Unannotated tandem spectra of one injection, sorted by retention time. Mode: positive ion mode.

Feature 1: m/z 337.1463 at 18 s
"60.0811","1"
"70.0654","2"
"84.0808","2"
"100.0757","1"
"116.0704","3"
"126.0547","1"
"145.0343","1"
"155.0189","1"
"173.0294","2"
"184.0966","2"
"199.0081","1"
"199.1438","2"
"204.0180","2"
"216.0354","3"
"217.0191","7"
"218.0175","1"
"243.1700","100"
"245.0649","1"
"246.0283","1"
"302.2428","28"
"305.0832","5"
"337.1458","64"

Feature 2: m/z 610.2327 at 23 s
"84.0809","1"
"91.0543","1"
"97.0284","2"
"119.0490","6"
"123.0439","12"
"136.0756","61"
"137.0454","1"
"137.0792","4"
"147.0440","8"
"165.0546","72"
"166.0579","7"
"182.0811","100"
"183.0844","10"
"316.0989","1"

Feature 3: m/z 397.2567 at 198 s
"70.0653","1"
"72.0811","1"
"81.0699","1"
"84.0810","1"
"361.2849","1"
"379.2448","2"
"379.2948","2"
"380.3022","1"
"397.2559","100"

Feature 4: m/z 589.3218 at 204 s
"70.0655","7"
"86.0964","8"
"121.1006","5"
"140.0677","7"
"159.1165","6"
"275.0729","10"
"311.9507","4"
"589.3173","100"

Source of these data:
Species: Mus musculus
Mass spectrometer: Q Exactive
Sample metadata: method: C18 UHPLC, Q Exactive, positive mode; strain: C57BL/6N; material: feces
Title: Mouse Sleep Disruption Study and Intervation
